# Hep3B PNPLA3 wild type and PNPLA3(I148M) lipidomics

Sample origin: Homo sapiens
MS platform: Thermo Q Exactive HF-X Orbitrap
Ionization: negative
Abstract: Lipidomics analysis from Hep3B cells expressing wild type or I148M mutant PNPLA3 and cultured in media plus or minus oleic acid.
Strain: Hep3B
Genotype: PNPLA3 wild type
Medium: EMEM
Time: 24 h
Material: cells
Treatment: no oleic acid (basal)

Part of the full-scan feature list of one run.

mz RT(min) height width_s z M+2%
227.092 4.02 3.8e4 16 - -
594.378 4.04 2.9e5 11 1 -
430.069 4.04 6.9e4 11 - -
684.271 4.04 5.1e4 9 - -
678.255 4.04 3.8e4 5 - -
271.016 4.05 2.4e5 45 - -
480.510 4.05 4.4e4 6 - -
210.969 4.06 7.1e4 65 - -
212.964 4.06 4.6e4 85 - -
506.325 4.11 2.8e5 8 1 -
578.346 4.27 6.8e4 17 - -
828.406 4.29 4.3e4 10 1 -
552.367 4.70 8.1e4 18 1 -
464.314 4.76 2.4e5 8 1 -
466.330 4.90 7.4e4 10 1 -
554.383 4.92 9.3e4 18 1 7
299.259 4.92 6.2e4 8 1 -
582.378 4.93 1.9e5 16 1 8
494.325 4.96 7.3e4 8 1 -
635.417 5.11 8.9e4 8 1 -
348.954 5.11 5.1e4 27 - -
280.983 5.21 4.1e4 22 - -
344.979 5.22 4.6e4 20 - -
400.156 5.22 4.5e4 11 - -
255.233 5.24 1.8e5 8 1 -
316.948 5.24 1.4e5 19 - -
355.158 5.24 1.0e5 13 1 -
481.332 5.24 6.3e4 15 - -
508.876 5.24 3.8e4 25 - -
725.642 5.25 3.1e5 17 1 14
378.918 5.25 1.0e5 26 - -
264.934 5.25 9.6e4 23 - -
514.893 5.25 7.8e4 21 - -
473.283 5.25 7.6e4 7 - -
715.613 5.25 7.2e4 18 - -
304.914 5.25 6.2e4 26 - -
294.951 5.25 5.4e4 23 - -
221.154 5.25 5.3e4 6 - -
407.168 5.25 5.2e4 8 - -
385.939 5.25 4.8e4 21 - -
